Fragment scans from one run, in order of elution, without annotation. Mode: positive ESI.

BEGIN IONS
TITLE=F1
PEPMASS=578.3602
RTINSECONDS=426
102.0680 14
103.0739 14
124.0787 14
129.0883 19
131.0886 13
131.1075 12
133.0855 100
134.0895 8
147.1006 30
173.1154 24
175.1137 13
177.1108 71
180.1065 9
191.1250 25
199.0954 14
205.1432 14
213.1083 11
217.1428 9
221.1375 14
249.1688 13
403.2259 9
435.2512 8
447.1472 13
465.2690 9
479.2866 10
491.2693 8
567.3331 9
576.1934 28
END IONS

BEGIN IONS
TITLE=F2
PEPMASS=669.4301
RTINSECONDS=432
101.0634 16
129.0912 20
131.0652 18
133.0868 94
134.0897 16
147.1010 43
151.0874 24
153.1016 19
173.1203 24
177.1107 100
187.1384 12
191.1276 36
197.1251 14
199.0944 16
205.1412 31
215.1324 20
217.1021 12
229.1499 22
235.1499 21
244.1292 15
263.1420 15
263.1888 16
311.2012 13
391.2316 17
537.3189 13
567.3483 16
622.0204 15
641.3637 13
END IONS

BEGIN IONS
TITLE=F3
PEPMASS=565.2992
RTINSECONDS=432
101.0613 9
133.0861 55
134.0883 8
147.1033 7
177.1113 34
191.1279 18
193.0968 92
194.1046 13
199.0909 7
213.0892 15
221.0941 22
226.1187 58
227.1195 8
230.1144 100
231.1181 8
235.1532 8
243.1325 7
282.2755 7
310.3085 9
329.1823 7
335.1730 13
339.2035 17
340.2106 10
446.2011 12
468.2439 25
469.2505 8
480.2741 8
559.2921 7
END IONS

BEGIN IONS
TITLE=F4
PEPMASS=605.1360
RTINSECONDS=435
101.0605 18
102.0687 11
116.0839 9
129.0890 13
131.0893 12
133.0865 100
134.0911 9
146.0934 10
147.1031 18
177.1112 79
185.1352 10
191.1288 23
205.1438 19
215.1232 11
221.1331 16
229.1547 14
230.1107 17
235.1500 19
243.1208 11
245.1285 14
246.1398 10
275.1875 10
311.2047 9
333.1818 10
377.2127 9
465.2646 12
581.3538 11
595.3580 9
END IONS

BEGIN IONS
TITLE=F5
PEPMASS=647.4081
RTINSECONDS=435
101.0615 23
115.0744 11
131.0675 11
131.0885 11
133.0853 100
134.0896 10
147.0998 23
165.0992 10
173.0941 12
177.1118 45
180.1056 16
191.1269 43
199.0936 28
201.1450 9
209.1344 11
213.1075 14
221.1349 19
227.0990 10
229.1483 20
231.1171 10
244.1270 20
263.1346 10
315.1750 13
347.2013 9
360.1904 15
377.2131 9
595.3661 9
602.3542 11
END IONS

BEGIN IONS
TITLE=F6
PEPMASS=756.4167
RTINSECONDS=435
129.0961 24
131.0892 17
133.0863 100
147.1023 35
159.0957 16
161.1150 16
173.1168 32
175.1163 16
176.0369 54
177.1118 87
191.1257 32
200.1027 27
201.1245 54
219.0785 37
229.1179 28
235.1509 17
244.0937 22
247.0727 43
264.0982 30
279.1836 19
284.1625 20
311.1297 22
315.1284 25
344.1825 17
357.1856 17
375.1313 34
490.1650 32
491.1656 22
END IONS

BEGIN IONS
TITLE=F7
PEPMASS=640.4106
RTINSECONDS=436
101.0607 13
103.0774 12
131.0680 9
133.0855 100
144.0719 9
147.1004 15
173.1159 19
177.1111 59
178.1130 12
183.1506 10
187.1367 10
191.1265 23
193.1131 9
199.0931 12
205.1478 12
213.1154 15
215.1352 9
219.1222 9
221.1364 15
239.1443 9
249.1684 12
344.1853 10
360.1916 29
377.2177 11
403.2320 13
421.2428 14
433.2430 9
523.3049 9
END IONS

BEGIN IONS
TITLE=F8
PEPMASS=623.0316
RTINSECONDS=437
133.0853 4
289.9424 7
291.9395 4
331.9516 9
351.9586 9
353.9529 6
373.9646 5
393.9697 23
413.9758 12
415.9727 15
455.9854 19
457.9819 6
475.9932 20
477.9877 38
478.9888 5
540.0046 92
541.0087 10
558.0153 30
623.0311 100
END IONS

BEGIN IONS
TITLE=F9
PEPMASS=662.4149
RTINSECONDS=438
101.0595 14
129.0891 18
131.0653 11
133.0852 100
147.0988 20
173.1165 22
175.0943 13
177.1132 99
178.1143 10
191.1274 23
199.0942 10
203.1035 12
205.1408 23
209.1357 10
211.1415 19
217.1272 13
229.1537 12
233.1404 10
235.1573 16
244.1322 10
245.1332 10
260.1651 11
265.1644 15
271.1531 12
319.1755 12
453.1877 14
611.3663 10
655.3770 11
END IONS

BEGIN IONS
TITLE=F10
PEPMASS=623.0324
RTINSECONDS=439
125.9901 4
133.0863 5
269.9349 6
287.9485 6
289.9434 7
290.9252 5
291.9389 4
329.9568 5
331.9533 11
333.9472 4
351.9572 8
353.9539 6
373.9608 4
393.9692 20
395.9672 4
413.9748 13
415.9720 13
455.9848 19
457.9825 8
475.9905 24
477.9876 34
540.0044 100
541.0099 13
558.0154 34
623.0302 90
END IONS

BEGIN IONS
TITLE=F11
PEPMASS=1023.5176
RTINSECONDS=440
132.0670 6
133.0840 7
195.1170 6
229.1526 11
230.1155 5
234.0304 5
244.1232 11
245.1152 23
246.1163 7
296.2022 7
331.1576 5
344.1896 6
391.2342 8
392.2244 6
401.1829 6
408.2189 5
409.2336 6
415.2942 6
431.1068 5
455.2624 6
493.2912 6
576.3040 5
583.3182 14
594.3232 12
827.4296 12
851.3188 5
894.4204 6
1023.5136 100
END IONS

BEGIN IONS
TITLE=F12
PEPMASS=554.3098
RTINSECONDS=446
101.0725 7
120.0885 8
129.0896 15
131.1089 8
133.0871 46
148.0612 8
154.1280 10
177.1107 14
181.0999 10
182.1192 15
191.1291 11
195.1113 20
199.0974 9
209.0896 9
217.1300 10
245.1134 100
246.1174 15
253.1904 12
281.1846 19
295.1654 16
314.1863 8
342.1815 58
360.1909 17
427.2813 14
455.2618 21
472.2908 13
494.2856 12
551.3412 10
END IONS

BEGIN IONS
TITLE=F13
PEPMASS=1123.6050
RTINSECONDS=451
227.1039 17
247.1270 14
295.1617 49
296.1741 14
314.1671 10
342.1761 11
343.1776 9
344.1813 87
345.1792 21
355.1806 8
392.2164 69
393.2242 12
454.2251 18
455.2020 11
455.2632 22
472.2382 42
511.2902 39
512.2812 14
539.2889 82
540.2896 39
541.2902 11
583.3251 49
584.3292 26
585.3438 13
652.3649 100
653.3671 34
780.4193 27
781.4113 12
END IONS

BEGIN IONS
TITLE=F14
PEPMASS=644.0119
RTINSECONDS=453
133.0832 12
144.0703 4
147.0977 5
170.0621 7
177.1128 10
220.1537 5
221.1398 6
229.0622 5
230.1114 4
230.1409 36
231.1371 7
235.1594 5
320.1787 4
417.2402 4
437.1937 100
438.1983 28
439.1943 5
602.3474 6
END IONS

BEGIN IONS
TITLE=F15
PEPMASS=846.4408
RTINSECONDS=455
119.0857 76
120.0877 5
135.0799 33
147.0652 5
281.1391 28
282.1410 5
415.2121 68
416.2159 20
437.1945 100
END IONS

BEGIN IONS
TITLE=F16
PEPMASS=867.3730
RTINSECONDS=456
437.1948 13
453.1686 100
454.1717 25
455.1700 8
END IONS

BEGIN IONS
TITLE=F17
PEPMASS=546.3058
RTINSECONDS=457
107.0858 9
119.0864 100
120.0814 8
129.0557 5
132.1015 10
133.0816 7
135.0818 38
136.0618 6
136.0816 7
141.1016 4
147.0628 6
211.1078 5
215.1375 4
244.0932 6
245.1170 6
437.1914 4
END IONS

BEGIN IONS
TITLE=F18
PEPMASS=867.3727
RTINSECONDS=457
437.1944 14
453.1669 100
454.1698 24
455.1705 8
END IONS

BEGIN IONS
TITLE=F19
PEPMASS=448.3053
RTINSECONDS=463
95.0835 5
109.0660 6
145.0999 5
159.1181 10
161.0928 7
161.1316 6
173.0936 7
173.1342 8
175.1124 20
175.1476 5
201.1248 4
209.1387 9
211.1441 6
213.1625 6
215.1429 6
215.1791 10
227.1441 5
229.1573 8
255.1738 5
271.2032 11
309.2557 5
319.2432 13
337.2542 30
338.2541 11
355.2622 100
356.2654 21
373.2727 8
430.2966 6
END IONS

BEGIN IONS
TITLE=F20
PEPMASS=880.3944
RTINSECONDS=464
136.0792 8
143.1044 6
177.1158 8
186.1065 7
188.0898 6
199.1029 5
210.1020 6
217.1304 7
228.0948 6
247.1435 6
261.1525 6
264.1725 8
274.1035 6
318.2207 15
344.1890 8
379.2458 6
437.2050 27
443.2741 6
512.1409 6
580.2908 7
600.2839 6
603.2255 6
641.3311 6
700.3188 10
760.3568 19
820.3865 32
821.3788 18
880.3989 100
END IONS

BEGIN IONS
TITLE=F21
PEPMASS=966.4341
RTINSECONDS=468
156.0836 4
162.0589 4
169.1114 5
211.1185 5
214.1622 4
229.1571 9
245.1324 5
270.9445 5
337.0958 5
344.1233 5
344.2298 11
391.1786 5
391.2693 8
404.2617 5
440.2555 8
467.1743 5
583.3154 5
584.3177 4
644.9852 4
712.3087 6
724.2769 5
786.3687 7
822.7530 4
846.3865 6
906.3994 24
907.4070 9
908.4175 5
966.4254 100
END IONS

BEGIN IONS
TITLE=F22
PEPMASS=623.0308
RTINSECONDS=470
269.9374 5
287.9489 5
289.9434 7
291.9384 5
329.9577 5
331.9538 13
351.9604 6
353.9546 6
393.9706 24
395.9669 5
411.9809 4
413.9757 16
415.9722 12
455.9876 18
457.9834 7
475.9930 23
477.9891 42
478.9916 5
540.0054 100
541.0060 13
558.0154 31
559.0180 4
623.0300 93
END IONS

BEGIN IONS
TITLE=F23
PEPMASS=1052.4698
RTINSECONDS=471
155.0712 5
211.1486 7
245.1089 6
263.1378 7
324.2488 5
344.1871 5
345.8553 5
376.1771 5
413.2645 6
428.9774 6
430.0555 5
490.2947 6
523.2175 5
551.3151 5
932.4309 11
992.4601 10
993.4625 13
1047.5103 9
1052.4635 100
END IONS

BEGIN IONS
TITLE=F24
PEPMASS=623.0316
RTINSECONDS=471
287.9463 5
289.9439 7
290.9260 5
291.9390 5
329.9572 4
331.9539 13
349.9611 4
351.9581 8
353.9551 5
373.9632 4
393.9694 23
395.9668 4
413.9776 15
415.9734 14
455.9879 17
457.9828 7
475.9930 20
477.9896 40
478.9888 5
540.0059 100
541.0079 10
558.0153 29
623.0309 94
END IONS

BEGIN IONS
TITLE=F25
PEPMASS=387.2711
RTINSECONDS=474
102.0877 3
105.0337 3
128.0657 2
138.0931 3
171.0161 4
174.0929 3
175.0887 3
178.0294 2
186.0876 4
193.0964 14
197.1307 3
207.0420 2
238.0570 3
309.2879 4
324.3216 5
329.0959 2
387.2687 100
END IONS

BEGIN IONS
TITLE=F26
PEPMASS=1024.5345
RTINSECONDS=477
148.0613 12
209.0913 7
245.1121 73
295.1656 71
296.1682 8
314.1868 7
355.1602 20
356.1452 19
373.1718 18
392.2165 86
393.2216 10
427.2602 9
455.2669 15
472.2990 8
486.2656 13
511.2929 25
512.2985 20
539.2856 100
540.2883 40
541.2971 7
583.3221 66
584.3186 13
624.3669 8
652.3653 63
653.3834 20
780.4272 28
781.4260 7
827.4285 7
END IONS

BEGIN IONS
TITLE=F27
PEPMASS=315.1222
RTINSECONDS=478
105.0335 63
149.0597 100
150.0600 13
271.0844 4
289.0959 4
END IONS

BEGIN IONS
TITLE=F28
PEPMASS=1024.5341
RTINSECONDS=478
148.0592 9
242.1554 8
245.1145 68
246.1157 12
295.1659 73
296.1689 18
314.1830 13
315.1869 11
342.1781 13
355.1557 20
356.1409 11
373.1678 12
392.2190 86
393.2238 15
455.2632 17
472.3007 10
486.2757 14
511.2931 36
512.2900 12
539.2869 100
540.2828 30
583.3239 48
584.3212 14
652.3652 58
653.3765 20
654.3798 10
780.4116 10
827.4417 9
END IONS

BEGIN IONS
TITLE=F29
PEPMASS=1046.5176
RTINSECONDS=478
195.0986 4
195.1160 4
215.1492 4
245.1131 4
314.1857 4
335.2308 3
443.2151 4
550.3278 3
583.3060 4
600.1384 3
746.3937 4
1046.5149 100
END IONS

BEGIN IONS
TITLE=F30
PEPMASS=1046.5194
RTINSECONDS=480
229.1476 6
245.1141 6
295.1631 15
297.1178 5
342.1676 7
343.1773 5
437.1718 5
653.2569 5
670.2594 5
696.2432 5
716.2853 5
1046.5100 100
END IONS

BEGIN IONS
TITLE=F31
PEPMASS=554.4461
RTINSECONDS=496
102.0952 4
123.1173 7
124.1201 8
128.1114 5
188.0639 4
283.2599 37
284.2684 4
337.1226 4
340.3215 100
341.3279 25
END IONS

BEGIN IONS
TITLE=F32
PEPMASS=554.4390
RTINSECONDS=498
102.0938 7
123.1159 17
133.0520 5
176.1313 4
245.1161 4
283.2625 32
284.2654 7
298.0982 6
300.2896 4
337.1324 5
340.3211 100
341.3201 12
366.3344 5
554.4462 15
END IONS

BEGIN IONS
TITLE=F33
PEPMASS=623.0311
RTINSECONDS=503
269.9342 5
289.9426 7
290.9280 6
291.9373 5
329.9614 6
331.9534 11
351.9607 9
353.9569 6
393.9701 28
395.9643 5
413.9772 15
415.9710 14
455.9857 21
457.9850 8
475.9924 24
477.9896 42
478.9823 5
540.0051 100
541.0059 14
558.0157 33
559.0151 5
623.0305 98
END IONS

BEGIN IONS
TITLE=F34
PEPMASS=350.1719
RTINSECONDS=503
107.0862 5
124.1113 54
136.0527 100
138.0495 27
162.0718 10
218.0944 19
218.1258 6
236.1026 6
256.1513 5
306.1403 9
END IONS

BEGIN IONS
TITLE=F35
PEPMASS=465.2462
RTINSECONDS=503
122.0690 4
151.1446 4
184.1697 6
197.0950 4
215.1459 5
221.1937 5
224.0760 5
227.0236 8
245.1094 4
281.1613 4
293.1318 4
311.2889 4
344.0990 4
348.2357 5
368.3517 20
420.1685 4
465.2439 100
END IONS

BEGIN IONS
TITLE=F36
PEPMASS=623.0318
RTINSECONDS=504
289.9403 6
329.9607 4
331.9543 10
351.9608 7
353.9543 5
393.9684 19
395.9662 5
413.9776 10
415.9719 12
455.9855 16
457.9807 4
475.9943 22
477.9884 39
478.9833 4
540.0035 93
541.0059 9
558.0157 30
623.0286 100
END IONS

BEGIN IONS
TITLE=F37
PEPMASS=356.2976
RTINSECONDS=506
97.0474 6
103.0196 7
117.0394 15
119.0527 8
121.0573 8
133.0716 15
136.1108 23
137.0955 18
142.0699 5
147.0822 9
151.0822 10
154.1208 13
165.0939 16
178.1171 11
181.0984 5
182.1187 77
183.1021 11
184.1093 7
193.0828 5
196.1341 7
200.1278 100
206.1198 15
211.1093 5
224.1297 10
242.1368 8
261.0802 5
294.2412 9
312.2511 34
END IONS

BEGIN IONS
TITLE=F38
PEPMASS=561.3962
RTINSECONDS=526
124.1257 1
136.0820 1
148.0606 2
173.0510 1
183.1471 2
210.0093 1
227.0981 2
229.1579 2
257.1558 1
281.0965 1
281.2899 4
282.2781 11
293.9087 2
299.3056 4
310.3074 9
316.1717 2
325.1199 1
327.3318 2
344.1567 1
357.2103 1
394.2359 1
447.3210 1
517.2709 2
518.2444 1
559.3683 2
559.4145 2
561.3981 100
END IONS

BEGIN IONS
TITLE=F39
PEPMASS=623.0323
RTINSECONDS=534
289.9399 6
291.9378 4
329.9572 5
331.9528 13
349.9636 4
351.9607 9
393.9695 25
395.9640 5
413.9749 15
415.9717 14
455.9859 23
457.9793 5
475.9924 25
477.9881 38
540.0045 97
541.0089 9
558.0158 36
559.0195 4
623.0320 100
END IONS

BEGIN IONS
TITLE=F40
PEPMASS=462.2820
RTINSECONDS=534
95.0841 9
96.0805 6
97.0859 7
101.0328 6
116.0672 9
148.9623 6
150.1292 8
163.1094 16
181.1216 58
190.0542 12
190.1197 13
208.1334 33
209.1390 14
226.1458 35
227.0185 10
227.1498 6
229.0082 7
230.0503 6
230.1068 6
231.2028 6
279.1539 11
290.1378 34
294.1764 6
350.1575 40
386.2740 6
402.2664 29
403.2672 11
462.2822 100
END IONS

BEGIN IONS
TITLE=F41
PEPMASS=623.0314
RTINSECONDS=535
287.9456 5
289.9440 6
291.9390 4
309.9518 4
311.9474 5
331.9535 12
351.9595 9
353.9569 5
373.9616 4
393.9702 19
395.9671 5
413.9772 15
415.9724 13
455.9871 20
457.9831 6
475.9940 25
477.9896 42
478.9864 4
540.0057 100
541.0070 11
558.0154 33
559.0220 5
623.0312 97
END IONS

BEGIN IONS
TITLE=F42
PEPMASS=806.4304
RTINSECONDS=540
152.1077 6
157.1003 4
167.0851 4
183.1201 8
224.1316 5
266.1935 6
285.1923 7
312.1955 8
330.2077 6
372.2180 6
390.2316 7
455.2765 100
456.2774 23
627.3702 5
686.3962 10
746.4096 15
806.4280 39
END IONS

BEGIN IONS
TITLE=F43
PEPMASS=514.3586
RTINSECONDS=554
117.0911 8
245.1111 6
256.2644 100
257.2672 19
266.1276 5
283.2635 49
284.2674 8
305.2477 5
313.1940 8
329.1935 6
331.2125 6
389.2536 13
447.2927 11
505.3326 7
512.5024 65
END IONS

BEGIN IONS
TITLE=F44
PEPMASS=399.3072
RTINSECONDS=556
105.0679 4
115.9637 3
118.9707 4
135.0154 4
137.9887 4
191.1843 3
195.1474 4
208.1288 4
225.0151 3
234.1105 7
291.1726 6
333.9499 3
336.2300 6
358.1205 4
383.1223 3
397.2374 12
397.2867 4
399.3077 100
END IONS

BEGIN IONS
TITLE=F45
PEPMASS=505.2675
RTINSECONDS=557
123.1151 4
124.1124 15
136.0521 100
137.0555 7
138.0494 20
162.0668 10
218.1302 5
END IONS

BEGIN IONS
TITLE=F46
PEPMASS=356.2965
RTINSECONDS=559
101.0408 22
102.0434 15
119.0510 37
120.0532 26
123.0486 33
127.9789 16
133.0677 100
136.1135 16
137.0630 34
147.0830 26
149.0662 36
163.0762 19
169.1049 18
179.1090 21
216.0031 17
221.1530 23
229.1971 14
241.1028 21
243.2106 15
254.2393 16
338.3431 17
END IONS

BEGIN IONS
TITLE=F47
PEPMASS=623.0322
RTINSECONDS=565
269.9370 4
287.9474 5
289.9435 6
331.9527 11
351.9586 9
353.9533 5
393.9691 22
413.9760 13
415.9724 14
455.9884 20
457.9858 6
475.9943 21
477.9892 38
540.0065 97
541.0074 11
558.0176 34
559.0150 4
623.0329 100
END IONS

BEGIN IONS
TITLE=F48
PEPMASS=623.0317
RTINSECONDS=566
269.9365 4
287.9478 4
289.9440 6
329.9593 4
331.9538 8
333.9483 4
351.9593 6
353.9569 4
393.9709 21
413.9756 13
415.9724 13
455.9872 19
457.9824 6
475.9947 21
477.9893 35
478.9886 4
540.0063 94
541.0103 11
558.0176 34
559.0209 4
623.0331 100
END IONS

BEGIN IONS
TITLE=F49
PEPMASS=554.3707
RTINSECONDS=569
97.1047 7
115.0768 6
117.0892 8
133.0850 9
175.1352 18
176.1383 8
223.0642 9
231.1387 5
265.1578 8
285.0119 6
297.2713 6
299.3126 6
300.0603 6
313.1485 6
331.2147 19
332.1979 7
351.1905 9
355.0677 6
361.1951 5
389.2461 19
390.2568 8
447.2928 24
448.2976 11
505.3355 5
545.3427 6
551.6255 21
552.6428 7
554.3699 100
END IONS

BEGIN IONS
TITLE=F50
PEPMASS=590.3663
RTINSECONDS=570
188.1416 4
189.1274 6
216.1385 19
223.1011 4
234.1479 21
244.1297 6
262.1442 17
278.1347 4
280.1526 23
310.3117 4
311.2501 4
358.2045 9
418.2188 10
427.2551 4
470.3194 5
474.2879 7
478.2404 8
530.3464 23
531.3445 11
587.5460 100
588.3542 6
588.5505 62
590.3652 67
END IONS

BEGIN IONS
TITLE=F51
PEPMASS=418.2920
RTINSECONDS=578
119.0867 12
125.9758 6
132.0591 6
151.1117 7
155.0675 8
166.1026 6
171.0609 5
173.0717 6
180.1051 6
218.0848 6
233.9947 6
234.1110 9
267.1110 6
306.1609 14
336.2306 8
362.2247 8
381.2740 20
382.2854 7
416.2752 8
416.3047 7
418.2929 100
END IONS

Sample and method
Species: Cutibacterium acnes
Mass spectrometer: maXis
Study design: Monocultures and cocultures of the skin bacteria Cutibacterium acnes and Staphylococcus aureus were grown anaerobically in BHI medium with XAD16 resin. The study asks how coculture changes the secreted metabolite profile compared with monocultures and medium controls.
Sample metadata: strain: KPA171202; treatment: monoculture; medium: BHI with XAD16; material: culture XAD16 extract; method: C18 reversed phase, maXis Q-TOF, ESI positive; extract: methanol-water (4:1); setting: anaerobic
Title: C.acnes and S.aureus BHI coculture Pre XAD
